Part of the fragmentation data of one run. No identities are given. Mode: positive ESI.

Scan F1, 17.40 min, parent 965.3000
+++ (30-100%) at m/z 947.8087 947.1022 880.1160 905.0300 948.7939 920.9116 905.7589.
++ (10-30%) at m/z 815.5524 920.0884 557.4145 930.0391 935.6111 932.7162 847.6389 862.4927 225.0432 715.7342 737.2472 720.5249 827.7172 821.5353 687.4792 963.6844 777.3282 379.3063 843.6469 781.2433 933.6114.

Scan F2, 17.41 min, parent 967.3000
+++ (30-100%) at m/z 909.6306 949.9958 620.4161 865.9017 418.2794 882.3432 536.2587 603.4760.
++ (10-30%) at m/z 817.3168 950.9565 523.2675 287.2540 937.1942 904.7879 449.1489 797.3411 693.3195 352.2875 757.4089 716.2709 519.4152 747.5036 923.5267 732.3735 704.4065 642.5508 427.2808 818.1765.

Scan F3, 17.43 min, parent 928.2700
+++ (30-100%) at m/z 893.0895.
++ (10-30%) at m/z 431.0502 433.1158.
+ (0-10%) at m/z 357.1228 430.0878 429.1520 432.0736 355.0796 447.1906 356.1243 358.1637 373.1498 521.0974 371.2650 891.2233 372.1345 655.0761 449.1877 652.8036 358.9803 341.1004 448.1734 523.1908 505.1648 893.7843 446.1105.

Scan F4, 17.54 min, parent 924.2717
+++ (30-100%) at m/z 355.0708 359.0291 341.0196 281.0523.
++ (10-30%) at m/z 285.0106 299.0629 149.0457 266.9998 223.0656 225.0435.
+ (0-10%) at m/z 429.0914 532.3320 655.6281 371.0983 800.7580 344.9706 146.8804 691.7355 265.0286 496.1604 94.1131 283.7949 642.9117 137.1264 740.7944 241.1529 566.9337 282.8563.

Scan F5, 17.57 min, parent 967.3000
+++ (30-100%) at m/z 949.6688 881.9626 403.3307 907.4672 865.6249 849.3167 896.3088 668.4559 684.5904 589.0623 546.5660 932.6042 937.1036 882.7120 521.3732 909.8127.
++ (10-30%) at m/z 467.2883 495.3441 773.4308 879.2015 619.1990 809.0396 925.8530 469.4839 781.3997 401.3340 411.2649 797.9186.

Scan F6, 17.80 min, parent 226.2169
+++ (30-100%) at m/z 166.1140 100.1258 167.1543 208.1336 141.1079 150.1402.
++ (10-30%) at m/z 209.2175 168.1938 123.1136.
+ (0-10%) at m/z 169.2159 180.1943 155.2036 194.2332 184.2240 190.0750 126.1224 138.1261 69.0328 142.0146 183.2247 163.0913 143.1771 109.1071 124.1590.

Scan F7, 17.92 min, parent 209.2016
+++ (30-100%) at m/z 191.0361 149.0196 182.1899 167.0395.
++ (10-30%) at m/z 152.1848 139.1847 192.1991 153.2024.
+ (0-10%) at m/z 151.1634 163.1260 135.1514 121.1529 165.1600 125.1290 168.0684 173.1908 113.0768.

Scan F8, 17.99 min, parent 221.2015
+++ (30-100%) at m/z 203.1370.
++ (10-30%) at m/z 161.2067 175.1024 193.2488 163.1327 133.1676 204.1890 137.1446 162.1859 151.0963 179.1792.
+ (0-10%) at m/z 123.1221 172.1138 179.8983 95.1066 107.0771 147.1471 173.1033 176.8994.

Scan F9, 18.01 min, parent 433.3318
+++ (30-100%) at m/z 275.0832 289.1233 141.1079 127.1038 85.0831.
++ (10-30%) at m/z 307.1743 293.2334 415.2455 148.9833 416.2093.
+ (0-10%) at m/z 321.0209 373.1178 323.0325 375.2028 345.1629 397.2322 167.0592 389.2138.

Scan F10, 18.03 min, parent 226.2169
+++ (30-100%) at m/z 100.0980 86.0872 166.1721 141.1182 208.1855.
++ (10-30%) at m/z 150.1071 123.1465 209.2080 180.1181.
+ (0-10%) at m/z 126.1411 136.0853 122.1658 154.1477 185.1830 124.1251 182.1561 164.1175 193.1424 183.1633 128.1685 170.1320 138.9681 143.1226.

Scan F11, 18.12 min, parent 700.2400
+++ (30-100%) at m/z 355.0705.
++ (10-30%) at m/z 281.0518 341.0180 223.0642 359.0294 429.0903 285.0107 299.0621 371.1008.
+ (0-10%) at m/z 133.0861 267.0007 225.0436 297.0821 415.0232 149.0446 221.0868 650.9753 296.6980 679.9612.

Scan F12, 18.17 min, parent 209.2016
+++ (30-100%) at m/z 191.0464 149.0576 166.9799.
++ (10-30%) at m/z 192.2448 151.1437.
+ (0-10%) at m/z 153.1939 124.1415 135.0916 181.1238 163.1846 138.0629 123.1652 177.1733 206.2390 111.0174.

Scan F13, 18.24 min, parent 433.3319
+++ (30-100%) at m/z 275.0738 289.0992 141.1158 127.0927.
++ (10-30%) at m/z 415.2712 293.2232 416.2327 149.0240 307.1683 99.1315 373.1514 320.9254.
+ (0-10%) at m/z 323.0038 318.9736 375.1596 287.7617 345.2332 389.3542 397.1947 398.2156 391.1106 385.4208 211.0716 371.0783 282.9910.

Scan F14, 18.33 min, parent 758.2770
+++ (30-100%) at m/z 355.0704 341.0183 359.0292 281.0519.
++ (10-30%) at m/z 285.0103 429.0900 299.0620 149.0451 266.9995 223.0645 221.0848 225.0441.
+ (0-10%) at m/z 184.0742 147.0666 283.2620 415.0380 371.1045 400.9854 207.0318 188.2361 448.9158 123.0392 123.0799 513.5499 491.2980 236.1835.

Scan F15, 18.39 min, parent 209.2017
+++ (30-100%) at m/z 191.1015 182.1705 149.0374 166.9731.
++ (10-30%) at m/z 139.1175.
+ (0-10%) at m/z 125.1680 163.0527 168.1661 181.1624 123.1500 151.1690 135.1454 173.1409 113.1526 83.1187 177.1803.

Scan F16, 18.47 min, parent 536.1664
+++ (30-100%) at m/z 281.0520 299.0625 415.0380 149.0453.
++ (10-30%) at m/z 341.0188 147.0661 344.9774 221.0850 326.9666 223.0644.
+ (0-10%) at m/z 359.0297 167.0559 239.0957 225.0435 503.1087 355.0710.

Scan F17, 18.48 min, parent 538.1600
+++ (30-100%) at m/z 283.0492 417.0357 281.0519 149.0452 301.0599 299.0622 282.0524.
++ (10-30%) at m/z 300.0630 147.0660 346.9749 343.0163 328.9641 151.0419 221.0850 416.0386 361.0275 223.0664 150.0441 415.0373.
+ (0-10%) at m/z 341.0182 344.9767 167.0558 342.0190 225.0597 345.9775 326.9656 327.9657 505.1076.

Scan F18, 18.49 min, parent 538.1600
+++ (30-100%) at m/z 521.1559 505.1378.
++ (10-30%) at m/z 283.0615.
+ (0-10%) at m/z 520.2949 281.0838 282.0713 504.1877 521.7930.

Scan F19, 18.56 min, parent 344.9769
+++ (30-100%) at m/z 327.1580 285.0610 328.0710.
++ (10-30%) at m/z 263.0401 213.1962 197.1090 271.0832 287.1362 299.1654 301.2726.
+ (0-10%) at m/z 317.2495 123.1069 257.1885 255.1349 181.1676 304.0297 221.2224 326.1705 309.2999 231.0746 313.0922 226.9736 336.0457 199.0391 259.2022 237.1799 137.1720 303.2122.

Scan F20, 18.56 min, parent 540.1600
+++ (30-100%) at m/z 283.0489 419.0336 301.0598 149.0452 285.0466 284.0491 151.0417.
++ (10-30%) at m/z 282.0524 281.0518 417.0352 303.0569 300.0624 302.0595 418.0357 299.0621 147.0658 346.9742 343.0161 149.0627 328.9638 150.0441 345.0136 223.0798 348.9724.
+ (0-10%) at m/z 330.9625 361.0267 221.0843 347.9746.

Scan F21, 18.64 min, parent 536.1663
+++ (30-100%) at m/z 281.0519 299.0623 415.0377 149.0452.
++ (10-30%) at m/z 147.0660 344.9771 341.0186 221.0849 326.9668 223.0642.
+ (0-10%) at m/z 359.0296 167.0559 239.0955 503.1086 355.0693 225.0433.

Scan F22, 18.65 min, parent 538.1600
+++ (30-100%) at m/z 283.0491 281.0518 417.0356 149.0452 301.0598 299.0623 282.0523.
++ (10-30%) at m/z 300.0630 147.0661 346.9747 151.0422 343.0167 221.0850 328.9645 361.0272 223.0668 416.0382 415.0384.
+ (0-10%) at m/z 150.0445 167.0559 341.0190 344.9778 359.0281 225.0598 345.9774 326.9654 505.1084 360.0320.

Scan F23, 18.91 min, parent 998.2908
+++ (30-100%) at m/z 355.0707 341.0186 285.0105 281.0517 359.0293.
++ (10-30%) at m/z 299.0623 266.9995 149.0452 225.0435 429.0891 223.0643.
+ (0-10%) at m/z 221.0847 415.0387 207.0331 371.1012 147.0657 324.9886 167.0560.

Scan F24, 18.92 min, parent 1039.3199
+++ (30-100%) at m/z 1022.0807 889.3552 980.8765 995.5125 993.3076 953.9791 1031.2117 737.6374 1021.0098 483.3560 475.2028 875.8064 749.6214.
++ (10-30%) at m/z 445.0521 949.7537 878.4832 1024.3101 906.7980 979.2615 994.6279 801.5809 935.3578 519.2814 1020.3549 472.5472 244.1993 735.1301 1022.7797.

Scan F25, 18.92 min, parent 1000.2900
+++ (30-100%) at m/z 355.0704 285.0110 341.0175 281.0522 357.0691 356.0718 359.0288 299.0624.
++ (10-30%) at m/z 266.9989 149.0446 342.0182 343.0168 360.0308 223.0641 225.0448 283.0496 286.0121 361.0293 287.0092 282.0523.
+ (0-10%) at m/z 301.0599 267.9985 221.0830 249.9652 207.0314 173.0461 801.9240 810.9178.

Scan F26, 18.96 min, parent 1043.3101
+++ (30-100%) at m/z 1007.9459 701.6343 728.9452 1027.0275 958.0931 657.3360 961.4183 893.4014 377.0836 513.4991 983.7335 835.7176 984.8484 985.5561 1025.2844 926.4851.
++ (10-30%) at m/z 599.0941 803.7958 627.7043 450.9951 347.0351 945.4440 857.7328 597.4036 461.3477 487.3340 855.6938 529.3223.

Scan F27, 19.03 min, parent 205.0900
+++ (30-100%) at m/z 205.0861.
++ (10-30%) at m/z 159.1174 163.1122 177.0919 147.0022.
+ (0-10%) at m/z 187.1105 161.1306 145.1029 149.0963 163.9694 100.8496 107.9547 200.2377 92.1255.

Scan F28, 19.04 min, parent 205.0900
+++ (30-100%) at m/z 149.0925 187.1416.
++ (10-30%) at m/z 163.1941 164.0229 145.1555 159.0977 188.2300 147.0573 177.2241.
+ (0-10%) at m/z 169.1250 144.1437 109.0838 162.0869.

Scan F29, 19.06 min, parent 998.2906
+++ (30-100%) at m/z 355.0706 341.0188 281.0520 285.0102 359.0300.
++ (10-30%) at m/z 299.0638 266.9999 149.0453 225.0441.
+ (0-10%) at m/z 429.0884 223.0647 415.0406 221.0846 371.1046 207.0324 147.0663 494.7896 640.9396 677.1211 604.9364 662.1237 344.9745 121.0678 553.1688 172.9779.

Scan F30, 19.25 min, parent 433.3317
+++ (30-100%) at m/z 275.1036 289.1711 141.1374 85.1165.
++ (10-30%) at m/z 416.2891 293.1376 415.3140 148.9897 307.2061 322.8591 320.9747.
+ (0-10%) at m/z 373.0939 375.1626 389.1304 348.1089 397.2736 210.9076 287.1917 374.3037 387.3344 345.2660 223.2179.

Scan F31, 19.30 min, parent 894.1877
+++ (30-100%) at m/z 877.0654 859.1370.
++ (10-30%) at m/z 845.0753 861.0452.
+ (0-10%) at m/z 787.1835 877.8372 875.4665 757.1136 809.2524 857.8209 771.1629.

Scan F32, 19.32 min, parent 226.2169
+++ (30-100%) at m/z 100.1044 167.1542 166.1288 208.1475 141.0383.
++ (10-30%) at m/z 150.0443 209.1124 123.0742 184.1812 180.1477.
+ (0-10%) at m/z 194.2154 154.1487 198.1355 122.1158 137.1656 185.0131 127.1389 192.2025 165.1754 69.0422.

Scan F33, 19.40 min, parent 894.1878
+++ (30-100%) at m/z 877.0385.
++ (10-30%) at m/z 787.1933 859.2393.
+ (0-10%) at m/z 771.1209 845.1554 875.6790 809.0939 877.7936 861.2094 834.4098 878.8149 786.1360.

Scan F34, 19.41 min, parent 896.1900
+++ (30-100%) at m/z 879.1203.
++ (10-30%) at m/z 789.1624 773.1965 877.9075 861.1864.
+ (0-10%) at m/z 788.3621 863.2448 879.9711 811.5176 847.1818 835.7305 787.0226 838.0280 860.3315 836.6893 810.9079 759.3434.

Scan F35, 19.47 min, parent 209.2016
+++ (30-100%) at m/z 191.1107 182.2241 149.0527 167.0661 139.1029.
++ (10-30%) at m/z 152.1408 192.1514 124.0850.
+ (0-10%) at m/z 163.1349 151.0860 166.1473 135.0939 113.1425 168.0883 99.1373 173.1600 83.1160 111.1163 137.0665 125.1114.

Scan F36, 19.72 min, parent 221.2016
+++ (30-100%) at m/z 203.1100 204.1139 163.1608.
++ (10-30%) at m/z 175.1766 193.1754 161.1396.
+ (0-10%) at m/z 165.1917 162.0719 95.1108 177.1739 133.0906 109.1476 164.1687 123.1419 205.0144 145.1767 136.1255 143.1530 186.1837 131.0837.

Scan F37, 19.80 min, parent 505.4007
+++ (30-100%) at m/z 496.8782 487.4410 488.3933 497.5081.
++ (10-30%) at m/z 445.1693 420.9958 447.1281 419.9074 446.1456 417.3816 313.2271 461.5179.
+ (0-10%) at m/z 470.2728 460.6631 443.1092 375.3785 283.0531 385.2835 329.3081 444.4400 363.1992 499.7680 433.9878 342.1770 478.8098 341.2204 373.3164 408.1530.

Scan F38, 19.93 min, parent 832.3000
+++ (30-100%) at m/z 741.1261 503.0745.
++ (10-30%) at m/z 429.0848 519.1711 445.1790 355.1248 815.5781 281.0236.
+ (0-10%) at m/z 371.1107 747.2969 739.4652 814.0745 725.3377 299.0211 341.0969 502.0734 774.4720.

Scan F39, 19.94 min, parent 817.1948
+++ (30-100%) at m/z 798.5748 133.0860 799.5825 739.5193 655.8264 737.6235 102.1263 448.8936 406.3765 607.0320 100.9427 447.1139 216.2319.

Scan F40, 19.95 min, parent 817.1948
+++ (30-100%) at m/z 799.6855 800.6702 799.0319 727.0287 711.1100 757.1237.
++ (10-30%) at m/z 785.0243 697.2081 371.1038 758.8628 732.1398 623.0654.
+ (0-10%) at m/z 341.3080 732.8793 790.2752 729.2218 687.3849 667.0236 615.4741 696.3499 774.2635 743.3593 645.4635 742.3144 357.3107 782.2078 671.0630 221.1386.

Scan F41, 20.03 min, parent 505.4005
+++ (30-100%) at m/z 496.8869 487.3600 488.3591 497.5600 445.4738.
++ (10-30%) at m/z 447.1776 421.1006 420.1346 470.2600 431.2331 448.0420 469.3605 461.4012.
+ (0-10%) at m/z 354.8855 385.3594 444.4148 303.8940 391.0942 375.3144 300.9824 223.1300 446.5055 499.7781 463.8648 408.2915 442.1863 363.2528 205.2381.

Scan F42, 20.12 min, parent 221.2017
+++ (30-100%) at m/z 221.2042.
++ (10-30%) at m/z 203.1415.
+ (0-10%) at m/z 175.1787 163.0515 204.1867 193.1365 179.2081 173.0878 165.1812 162.0677 109.0984 125.1614 180.0949 177.0377 137.0931 151.1128 111.0787 105.1342 147.1638 164.1980 133.1432 97.1040 185.1086 155.1242.

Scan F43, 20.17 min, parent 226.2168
+++ (30-100%) at m/z 100.1350 86.0719 166.0717 141.1730 208.1715.
++ (10-30%) at m/z 150.1535 209.1352 123.1564 169.1967.
+ (0-10%) at m/z 194.1601 185.0562 184.1359 58.0570 164.0979 142.1747 155.0739 193.1448 190.2130.

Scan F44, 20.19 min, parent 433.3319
+++ (30-100%) at m/z 275.1480 289.0733 141.0987 127.1570 85.1006.
++ (10-30%) at m/z 415.2493 293.1247 307.1841 416.3297 149.0057 99.0717.
+ (0-10%) at m/z 375.1417 320.9374 345.1415 373.1800 322.9810 274.2530 275.8578 389.3470 343.0321 397.2203 348.0717 210.9668 289.8229.

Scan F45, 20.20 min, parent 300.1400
+++ (30-100%) at m/z 300.1361.
+ (0-10%) at m/z 283.1387 282.1404 265.2233 241.2265 254.2366 242.3016 239.0308 204.0899.

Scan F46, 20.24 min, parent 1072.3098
+++ (30-100%) at m/z 1037.3640 1036.5690 355.1210.
++ (10-30%) at m/z 503.1783 429.0306 1034.3932 1035.4835 371.0228 863.9120 250.9500 737.5818.
+ (0-10%) at m/z 1021.3558 429.9095 1053.8527 1029.7151 815.4714 847.2690 691.2410 327.2511 937.3466 1040.0227 576.5193 530.1415 987.4869 926.5683 1014.5105 359.0156 759.8253.

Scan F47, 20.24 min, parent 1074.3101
+++ (30-100%) at m/z 1039.2332.
++ (10-30%) at m/z 429.2235 357.1824 355.1646 1048.9872.
+ (0-10%) at m/z 542.4407 356.2665 445.3832 577.3892 924.7408 283.0880 431.1989 282.2968 521.1677 1017.9222 267.0386 817.3591 740.5814 989.4615 1048.1342 342.1600 503.5142 1022.2892 900.4902.

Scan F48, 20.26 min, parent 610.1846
+++ (30-100%) at m/z 355.0708 221.0850.
++ (10-30%) at m/z 285.0106 281.0520 400.9856 149.0453 299.0625 266.9998 415.0379.
+ (0-10%) at m/z 239.0958 147.0661 418.9964 344.9776 326.9665 489.0565.

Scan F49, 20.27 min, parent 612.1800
+++ (30-100%) at m/z 357.0686 355.0707 221.0848 356.0715.
++ (10-30%) at m/z 285.0105 149.0452 402.9835 287.0077 281.0520 283.0492 223.0814 266.9997 268.9966 286.0107 299.0621 417.0356 301.0600 222.0855 239.0955.
+ (0-10%) at m/z 282.0524 147.0660 400.9850 401.9859 267.9998 420.9943 151.0418 300.0627 241.0923.

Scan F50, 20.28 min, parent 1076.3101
+++ (30-100%) at m/z 1041.3264.
++ (10-30%) at m/z 991.9343 991.3198 430.3742 341.0239 373.2058 355.1155 326.3683 728.7533.
+ (0-10%) at m/z 419.2461 429.4044 503.0768 1040.2252 432.0689 577.2453 445.0445 446.1513 875.4592 431.1194 742.4566.

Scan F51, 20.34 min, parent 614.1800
+++ (30-100%) at m/z 357.0687 359.0666 358.0692.
++ (10-30%) at m/z 223.0814 221.0849 287.0077 283.0487 356.0719 355.0705 149.0452 404.9814 222.0849 301.0604 402.9835 151.0420.
+ (0-10%) at m/z 268.9966 419.0335 417.0361 282.0516 241.0921 403.9839 286.0112 285.0103 281.0513 288.0074 239.0958 289.0047 147.0659.

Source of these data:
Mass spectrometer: LTQ Velos ETD
Sample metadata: run type: blank; method: lipidomics LC-MS/MS positive mode
Data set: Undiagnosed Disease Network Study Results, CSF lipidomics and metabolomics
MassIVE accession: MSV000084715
